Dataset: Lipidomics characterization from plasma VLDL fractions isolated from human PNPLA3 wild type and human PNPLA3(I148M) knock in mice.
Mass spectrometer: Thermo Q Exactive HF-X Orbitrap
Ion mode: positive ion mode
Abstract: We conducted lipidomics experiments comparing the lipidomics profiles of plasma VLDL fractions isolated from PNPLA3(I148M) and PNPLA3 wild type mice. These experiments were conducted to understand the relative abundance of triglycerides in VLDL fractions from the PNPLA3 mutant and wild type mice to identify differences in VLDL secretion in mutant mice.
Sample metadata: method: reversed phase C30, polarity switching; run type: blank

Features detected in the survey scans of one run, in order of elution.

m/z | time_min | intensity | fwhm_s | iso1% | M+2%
383.2149 | 25.37 | 3.0e5 | 8 | - | -
359.2914 | 25.37 | 2.8e5 | 4 | - | -
263.2227 | 25.37 | 2.7e5 | 10 | - | -
282.1921 | 25.37 | 2.6e5 | 8 | - | -
212.1143 | 25.37 | 2.6e5 | 6 | - | -
459.2310 | 25.37 | 2.5e5 | 4 | - | -
340.2084 | 25.37 | 2.4e5 | 8 | - | -
381.1989 | 25.37 | 2.3e5 | 7 | - | -
272.9441 | 25.38 | 4.9e5 | 6 | - | -
356.2035 | 25.38 | 4.9e5 | 7 | - | -
333.2030 | 25.38 | 4.8e5 | 8 | - | -
441.2199 | 25.38 | 4.7e5 | 6 | - | -
409.2304 | 25.38 | 4.7e5 | 7 | - | -
219.1603 | 25.38 | 4.4e5 | 11 | - | -
351.2500 | 25.38 | 4.3e5 | 12 | - | -
340.1721 | 25.38 | 4.3e5 | 7 | - | -
349.1600 | 25.38 | 4.3e5 | 5 | - | -
242.1721 | 25.38 | 4.2e5 | 7 | - | -
393.1987 | 25.38 | 4.2e5 | 6 | - | -
372.1988 | 25.38 | 4.1e5 | 7 | - | -
338.1928 | 25.38 | 4.1e5 | 6 | - | -
352.2086 | 25.38 | 4.1e5 | 6 | - | -
439.2410 | 25.38 | 4.0e5 | 4 | - | -
233.1395 | 25.38 | 4.0e5 | 7 | - | -
263.1614 | 25.38 | 3.9e5 | 6 | - | -
247.1551 | 25.38 | 3.8e5 | 10 | - | -
308.1825 | 25.38 | 3.8e5 | 6 | - | -
349.1975 | 25.38 | 3.8e5 | 10 | - | -
369.2243 | 25.38 | 3.7e5 | 8 | - | -
233.1759 | 25.38 | 3.7e5 | 9 | - | -
319.1875 | 25.38 | 3.7e5 | 9 | - | -
295.9564 | 25.38 | 3.7e5 | 6 | - | -
232.1199 | 25.38 | 3.6e5 | 7 | - | -
423.2089 | 25.38 | 3.6e5 | 5 | - | -
321.2394 | 25.38 | 3.5e5 | 10 | - | -
451.2029 | 25.38 | 3.5e5 | 5 | - | -
291.2177 | 25.38 | 3.4e5 | 12 | - | -
205.1083 | 25.38 | 3.4e5 | 8 | - | -
331.2237 | 25.38 | 3.4e5 | 11 | - | -
272.1350 | 25.38 | 3.4e5 | 5 | - | -
399.2096 | 25.38 | 3.4e5 | 8 | - | -
232.1548 | 25.38 | 3.3e5 | 10 | - | -
283.1509 | 25.38 | 3.3e5 | 9 | - | -
377.2042 | 25.38 | 3.1e5 | 7 | - | -
238.1296 | 25.38 | 3.0e5 | 8 | - | -
366.1880 | 25.38 | 2.9e5 | 5 | - | -
377.2289 | 25.38 | 2.9e5 | 5 | - | -
245.1069 | 25.38 | 2.8e5 | 8 | - | -
370.1827 | 25.38 | 2.4e5 | 7 | - | -
392.9934 | 25.38 | 2.4e5 | 6 | - | -
265.1324 | 25.38 | 2.3e5 | 4 | - | -
302.1969 | 25.38 | 2.2e5 | 8 | - | -
421.2304 | 25.38 | 2.2e5 | 5 | - | -
317.2081 | 25.38 | 2.2e5 | 12 | - | -
381.2357 | 25.40 | 4.8e5 | 5 | - | -
280.1761 | 25.40 | 4.6e5 | 10 | - | -
291.1556 | 25.40 | 4.5e5 | 10 | - | -
395.2148 | 25.40 | 4.5e5 | 8 | - | -
412.3181 | 25.40 | 4.5e5 | 11 | - | -
250.1295 | 25.40 | 4.2e5 | 5 | - | -
411.2095 | 25.40 | 4.2e5 | 5 | - | -
305.2082 | 25.40 | 4.0e5 | 11 | - | -
349.2093 | 25.40 | 4.0e5 | 7 | - | -
266.1972 | 25.40 | 3.9e5 | 14 | - | -
347.2183 | 25.40 | 3.7e5 | 6 | - | -
251.1614 | 25.40 | 3.5e5 | 15 | - | -
242.1610 | 25.40 | 3.5e5 | 13 | - | -
307.2238 | 25.40 | 3.3e5 | 11 | - | -
348.1772 | 25.40 | 3.3e5 | 7 | - | -
407.2148 | 25.40 | 3.2e5 | 6 | - | -
275.1613 | 25.40 | 3.2e5 | 27 | - | -
339.2613 | 25.40 | 3.1e5 | 7 | - | -
365.1547 | 25.40 | 3.1e5 | 9 | - | -
247.1040 | 25.40 | 3.0e5 | 8 | - | -
309.2392 | 25.40 | 2.9e5 | 9 | - | -
322.1980 | 25.40 | 2.9e5 | 6 | - | -
339.2501 | 25.40 | 2.8e5 | 10 | - | -
396.1982 | 25.40 | 2.7e5 | 3 | - | -
280.0965 | 25.41 | 3.9e5 | 10 | - | -
289.1153 | 25.41 | 3.4e5 | 11 | - | -
283.0800 | 25.41 | 2.5e5 | 6 | - | -
398.3024 | 25.43 | 4.3e5 | 12 | - | -
242.1974 | 25.43 | 4.0e5 | 8 | - | -
234.1345 | 25.43 | 3.1e5 | 17 | - | -
256.0868 | 25.43 | 3.0e5 | 10 | - | -
325.2344 | 25.43 | 2.9e5 | 13 | - | -
273.0854 | 25.43 | 2.9e5 | 7 | - | -
305.2444 | 25.43 | 2.9e5 | 11 | - | -
341.2295 | 25.43 | 2.6e5 | 13 | - | -
227.2229 | 25.43 | 2.6e5 | 8 | - | -
271.2126 | 25.43 | 2.1e5 | 8 | - | -
347.2299 | 25.45 | 4.7e5 | 8 | - | -
230.1862 | 25.45 | 3.2e5 | 12 | - | -
216.1455 | 25.45 | 2.6e5 | 15 | - | -
201.1710 | 25.45 | 2.0e5 | 7 | - | -
254.1973 | 25.45 | 1.9e5 | 14 | - | -
257.1140 | 25.45 | 1.8e5 | 7 | - | -
301.2231 | 25.46 | 4.2e5 | 11 | - | -
333.2143 | 25.46 | 2.5e5 | 9 | - | -
315.2751 | 25.46 | 2.1e5 | 10 | - | -
355.2449 | 25.46 | 1.7e5 | 12 | - | -
202.1914 | 25.48 | 4.0e5 | 13 | - | -
307.0312 | 25.48 | 3.2e5 | 80 | - | -
204.0881 | 25.48 | 1.6e5 | 12 | - | -
259.1300 | 25.48 | 1.5e5 | 10 | - | -
321.1781 | 25.49 | 1.7e5 | 16 | - | -
316.1507 | 25.51 | 2.2e5 | 11 | - | -
259.1399 | 25.51 | 1.9e5 | 12 | - | -
273.1919 | 25.54 | 3.4e5 | 19 | - | -
259.1875 | 25.54 | 2.5e5 | 15 | - | -
230.1611 | 25.54 | 1.8e5 | 16 | - | -
257.0903 | 25.54 | 1.3e5 | 26 | - | -
314.1525 | 25.55 | 3.0e5 | 15 | - | -
238.0636 | 25.55 | 1.4e5 | 17 | - | -
360.1577 | 25.58 | 1.3e5 | 12 | - | -
252.2263 | 25.58 | 1.2e5 | 15 | - | -
292.1514 | 25.60 | 3.7e5 | 15 | - | -
288.1773 | 25.60 | 3.1e5 | 19 | - | -
314.1931 | 25.62 | 1.5e5 | 16 | - | -
241.1222 | 25.63 | 1.9e5 | 20 | - | -
294.1670 | 25.65 | 1.6e5 | 29 | - | -
225.1813 | 25.66 | 2.6e5 | 18 | - | -
244.0857 | 25.66 | 1.7e5 | 13 | - | -
228.0734 | 25.71 | 2.3e5 | 27 | - | -
260.1835 | 25.71 | 1.5e5 | 16 | - | -
379.0134 | 25.73 | 4.4e5 | 7 | - | -
223.9884 | 25.73 | 1.5e5 | 11 | - | -
225.0549 | 25.73 | 1.2e5 | 38 | - | -
242.0347 | 25.74 | 4.2e5 | 7 | - | -
554.8695 | 25.74 | 4.0e5 | 6 | - | -
224.0117 | 25.74 | 3.3e5 | 6 | - | -
359.9464 | 25.74 | 2.7e5 | 7 | - | -
228.0074 | 25.74 | 2.4e5 | 4 | - | -
201.0083 | 25.74 | 1.6e5 | 16 | - | -
245.0542 | 25.77 | 3.7e5 | 31 | - | -
214.0498 | 25.77 | 1.3e5 | 31 | - | -
296.9705 | 25.79 | 2.8e5 | 28 | - | -
316.0015 | 25.79 | 2.3e5 | 26 | - | -
351.1283 | 25.79 | 1.6e5 | 15 | - | -
209.0427 | 25.79 | 1.3e5 | 30 | - | -
226.0498 | 25.83 | 1.6e5 | 42 | - | -
247.0496 | 25.83 | 1.3e5 | 27 | - | -
227.0904 | 25.87 | 2.4e5 | 15 | - | -
218.0713 | 25.89 | 1.6e5 | 26 | - | -
323.9313 | 25.97 | 1.5e5 | 41 | - | -
223.0699 | 26.03 | 4.3e5 | 42 | - | -
225.0653 | 26.05 | 1.9e5 | 39 | - | -
